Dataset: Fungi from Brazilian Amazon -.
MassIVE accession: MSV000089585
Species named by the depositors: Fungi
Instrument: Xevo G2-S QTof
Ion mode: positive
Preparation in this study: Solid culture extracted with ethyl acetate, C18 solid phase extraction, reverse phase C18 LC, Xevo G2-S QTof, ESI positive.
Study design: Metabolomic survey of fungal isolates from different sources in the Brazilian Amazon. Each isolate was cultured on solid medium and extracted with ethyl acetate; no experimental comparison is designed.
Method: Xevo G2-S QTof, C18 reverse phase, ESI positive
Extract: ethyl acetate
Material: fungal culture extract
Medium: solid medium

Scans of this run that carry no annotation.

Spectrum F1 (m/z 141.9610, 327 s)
strong (>30%): 102.012 115.055 120.022
medium (5-30%): 100.959 102.063 103.055 116.063 117.068 121.009 127.057 128.060
weak (<5%): 117.057

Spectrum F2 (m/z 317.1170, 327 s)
strong (>30%): 102.034 145.065 173.060 268.088 284.085 285.090
medium (5-30%): 102.014 105.071 107.049 110.020 111.021 112.019 115.055 117.071 119.086 120.023 121.065 125.023 130.008 133.064 143.086 147.080 159.118 161.060 174.068 229.100 239.087 256.088 257.096 267.080 269.094 276.079 286.098 291.104 301.086 302.095

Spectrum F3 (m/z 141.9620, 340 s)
strong (>30%): 102.014 120.024

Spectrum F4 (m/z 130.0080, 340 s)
strong (>30%): 120.024
medium (5-30%): 102.013 102.018 103.055 105.069 113.964 115.963 117.962

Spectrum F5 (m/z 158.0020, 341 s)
strong (>30%): 106.993
medium (5-30%): 116.976 125.004 130.008 133.065 144.058 158.002

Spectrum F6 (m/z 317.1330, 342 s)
strong (>30%): 173.060 268.089 284.083 285.091 299.107 302.094
medium (5-30%): 121.064 145.065 155.049 174.066 257.095 267.081 269.089 271.112 274.100 275.106 281.097 286.096 287.104 289.122 300.110 303.097
weak (<5%): 269.099 290.124 301.085

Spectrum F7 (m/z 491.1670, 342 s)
strong (>30%): 491.173
medium (5-30%): 474.253
weak (<5%): 206.083 317.118 376.020 445.136 445.275 451.078 454.165 454.184 463.464 473.100 473.184 474.111 475.256 475.356 476.257 482.253

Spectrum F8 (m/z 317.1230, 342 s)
strong (>30%): 173.062 285.094 299.110 317.121
medium (5-30%): 102.035 110.021 111.021 145.066 174.068 257.098 267.084 268.091 269.096 284.087 286.099 289.126 300.114 302.098 303.101
weak (<5%): 120.026 121.067 130.009 175.074 256.091 271.115 274.102 275.110 281.098

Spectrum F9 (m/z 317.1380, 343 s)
strong (>30%): 145.066 173.061 239.088 256.091 257.097 268.090 284.086 285.093 286.098 302.096
medium (5-30%): 115.055 117.071 121.066 146.069 155.049 174.067 181.066 228.095 229.103 240.095 255.083 258.103 260.086 266.075 267.083 269.096 271.113 273.094 274.101 281.100 283.078 287.072 298.100 299.109 301.090 303.101

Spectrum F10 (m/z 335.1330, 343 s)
strong (>30%): 317.121 335.132
medium (5-30%): 161.063 175.078 318.125
weak (<5%): 285.092 299.108

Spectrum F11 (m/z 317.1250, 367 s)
strong (>30%): 173.065 284.093 285.098 299.116 302.103 317.126
medium (5-30%): 102.016 102.037 110.022 111.023 112.021 120.027 125.988 130.012 145.069 174.071 257.106 267.088 268.095 269.100 286.106 287.109 289.130 300.117 303.108
weak (<5%): 111.041 128.953 143.043 144.062 271.119 274.107 279.052 291.112 298.110 301.118 301.130

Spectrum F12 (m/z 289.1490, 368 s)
strong (>30%): 102.037 110.023 111.023 125.027 131.089 140.050 153.058 175.080 177.060 213.097
medium (5-30%): 102.016 105.073 107.088 112.022 115.056 117.073 119.052 120.027 129.073 130.013 133.068 137.064 142.081 143.089 145.066 145.106 147.048 147.084 157.106 161.062 166.064 167.090 183.123 185.101 191.075 203.077

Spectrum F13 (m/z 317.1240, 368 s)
strong (>30%): 317.121
medium (5-30%): 299.110
weak (<5%): 145.067 173.062 174.068 175.077 279.047 285.096 300.115 301.112 301.220

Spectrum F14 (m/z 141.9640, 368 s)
strong (>30%): 102.015 115.056 116.064 120.025
medium (5-30%): 100.960 101.960 103.019 103.958 104.012 105.067 116.056 117.063 117.070 118.968 127.050 127.057 127.064 130.046 130.078 134.041

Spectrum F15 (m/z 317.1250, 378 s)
strong (>30%): 102.035 173.061 268.090 299.109
medium (5-30%): 109.100 109.105 145.066 174.069 175.072 269.094 273.189 284.086 285.094 286.094 291.103 300.113 302.097 303.101
weak (<5%): 187.075 257.102

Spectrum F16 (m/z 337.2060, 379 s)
strong (>30%): 105.071 107.086 109.102 116.073 121.102 147.119 149.025 160.050 260.045 275.075 277.180
medium (5-30%): 111.083 117.070 119.084 119.089 122.104 125.100 131.088 133.102 144.062 145.101 146.072 149.133 159.083 173.137 174.064 176.082 197.050 211.079 230.134 260.058 276.041 281.075 291.064 304.036 305.044

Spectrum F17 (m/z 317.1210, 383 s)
strong (>30%): 299.107 317.118
medium (5-30%): 300.108 300.117
weak (<5%): 145.065

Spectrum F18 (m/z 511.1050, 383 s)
strong (>30%): 469.091 493.091 494.094 511.101
medium (5-30%): 102.014 102.033 110.019 111.020 112.018 120.025 335.051 349.069 427.078 447.085 451.078 452.084 457.067 465.096 470.093 475.079 476.083 495.094
weak (<5%): 128.951 141.959 423.084 428.082 433.068 441.096 448.087

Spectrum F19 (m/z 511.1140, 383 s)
strong (>30%): 405.072 419.089 423.081 427.078 433.066 447.083 448.088 451.079 469.088 493.088
medium (5-30%): 121.028 307.061 331.056 335.052 336.060 349.069 395.091 406.078 409.065 424.087 425.093 428.082 429.081 430.076 434.072 437.100 441.093 452.083 453.058 454.063 460.051 465.093 470.090 475.077 476.083 494.090

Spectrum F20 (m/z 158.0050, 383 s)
strong (>30%): 106.991
medium (5-30%): 125.001 144.056 145.063 158.002
weak (<5%): 116.977 130.004

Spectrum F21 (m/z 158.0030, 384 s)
strong (>30%): 102.034 110.019 111.019 112.018 120.023
medium (5-30%): 101.007 102.013 104.030 106.992 109.023 109.098 111.982 113.017 113.963 115.052 118.066 123.047 125.984 127.055 128.950 130.006 132.033 139.988 141.956 143.038 144.055 145.061 158.003
weak (<5%): 100.953 116.970 119.084 128.945

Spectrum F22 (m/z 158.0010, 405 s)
strong (>30%): 102.012 102.034 110.020 111.020 112.018 120.023
medium (5-30%): 106.994 111.983 113.965 115.014 125.985 127.110 128.950 130.005 130.011 132.035 133.102 139.015 141.959 141.982 158.000
weak (<5%): 102.075 114.018 129.951 135.872 148.020

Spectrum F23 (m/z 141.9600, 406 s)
strong (>30%): 102.033
medium (5-30%): 111.040 123.046
weak (<5%): 110.015

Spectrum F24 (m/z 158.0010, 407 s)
strong (>30%): 102.032 106.991 110.019 111.019 158.001
medium (5-30%): 102.013 112.017 113.963 116.975 120.024 125.002 125.985 128.951 130.008 139.989 143.037 144.057
weak (<5%): 113.016
